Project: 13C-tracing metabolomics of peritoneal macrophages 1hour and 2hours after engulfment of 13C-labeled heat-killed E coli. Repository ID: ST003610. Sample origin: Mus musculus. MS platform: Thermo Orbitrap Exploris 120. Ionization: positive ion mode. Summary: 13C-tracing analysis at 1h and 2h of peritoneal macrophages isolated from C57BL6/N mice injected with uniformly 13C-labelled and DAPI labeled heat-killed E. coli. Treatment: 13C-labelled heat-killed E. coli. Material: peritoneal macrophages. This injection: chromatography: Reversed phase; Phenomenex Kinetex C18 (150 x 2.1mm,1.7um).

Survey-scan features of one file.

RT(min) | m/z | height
2.53 | 727.565 | 5.7e4
2.53 | 400.378 | 3.9e4
2.54 | 378.321 | 2.5e5
2.54 | 833.651 | 7.9e4
2.54 | 816.641 | 6.4e4
2.55 | 536.390 | 7.7e4
2.56 | 778.536 | 3.3e5
2.56 | 818.569 | 9.1e4
2.56 | 558.403 | 7.4e4
2.56 | 369.352 | 4.2e4
2.56 | 444.405 | 6.5e4
2.56 | 555.384 | 6.3e4
2.56 | 251.047 | 5.9e4
2.56 | 569.364 | 5.9e4
2.56 | 776.522 | 4.5e4
2.56 | 87.092 | 1.1e6
2.56 | 756.554 | 6.8e5
2.56 | 725.556 | 5.3e5
2.56 | 113.107 | 3.0e5
2.56 | 125.107 | 2.0e5
2.56 | 817.592 | 1.8e5
2.56 | 98.072 | 1.7e5
2.56 | 142.134 | 1.2e5
2.56 | 137.082 | 1.1e5
2.56 | 514.377 | 9.3e4
2.56 | 392.314 | 7.5e4
2.56 | 228.196 | 5.0e4
2.56 | 135.079 | 5.0e4
2.56 | 856.583 | 4.6e4
2.56 | 516.855 | 4.2e4
2.57 | 470.351 | 1.0e5
2.57 | 492.364 | 8.5e4
2.57 | 494.841 | 5.5e4
2.57 | 834.654 | 5.3e4
2.58 | 576.466 | 1.9e5
2.58 | 531.408 | 1.1e6
2.58 | 202.135 | 1.9e5
2.58 | 429.261 | 1.1e5
2.58 | 409.293 | 9.4e4
2.58 | 387.311 | 5.1e4
2.58 | 399.349 | 4.8e4
2.59 | 112.520 | 1.2e5
2.59 | 757.558 | 3.2e5
2.59 | 742.572 | 9.4e4
2.59 | 472.828 | 4.3e4
2.60 | 779.540 | 1.7e5
2.60 | 600.469 | 7.2e4
2.60 | 417.041 | 5.9e4
2.60 | 353.121 | 2.0e5
2.60 | 415.043 | 1.3e5
2.60 | 172.115 | 1.2e5
2.60 | 556.442 | 8.2e4
2.60 | 297.240 | 4.5e4
2.61 | 376.319 | 1.1e5
2.61 | 336.326 | 1.1e5
2.61 | 407.277 | 9.5e4
2.61 | 402.322 | 8.1e4
2.61 | 164.043 | 5.3e4
2.61 | 177.077 | 4.4e4
2.61 | 548.301 | 1.0e6
2.61 | 531.274 | 6.5e5
2.61 | 553.256 | 5.6e5
2.61 | 576.332 | 3.4e5
2.61 | 512.416 | 1.6e5
2.61 | 599.312 | 1.5e5
2.61 | 755.541 | 1.0e5
2.61 | 427.246 | 6.3e4
2.61 | 779.578 | 5.3e4
2.61 | 123.092 | 5.3e4
2.62 | 128.118 | 1.0e6
2.62 | 87.092 | 9.4e5
2.62 | 153.114 | 8.6e5
2.62 | 110.071 | 8.6e5
2.62 | 112.087 | 7.8e5
2.62 | 97.076 | 7.5e5
2.62 | 101.071 | 7.1e5
2.62 | 111.092 | 6.8e5
2.62 | 151.098 | 5.1e5
2.62 | 167.129 | 4.7e5
2.62 | 165.113 | 4.4e5
2.62 | 155.129 | 3.9e5
2.62 | 122.071 | 3.6e5
2.62 | 138.103 | 3.6e5
2.62 | 99.092 | 2.8e5
2.62 | 149.082 | 2.8e5
2.62 | 192.124 | 2.7e5
2.62 | 136.087 | 2.5e5
2.62 | 140.118 | 2.4e5
2.62 | 194.140 | 2.4e5
2.62 | 177.113 | 2.3e5
2.62 | 181.145 | 2.0e5
2.62 | 178.109 | 1.9e5
2.62 | 129.066 | 1.8e5
2.62 | 206.140 | 1.6e5
2.62 | 208.156 | 1.6e5
2.62 | 131.082 | 1.6e5
2.62 | 142.098 | 1.4e5
2.62 | 115.087 | 1.3e5
2.62 | 103.087 | 1.3e5
2.62 | 110.522 | 1.2e5
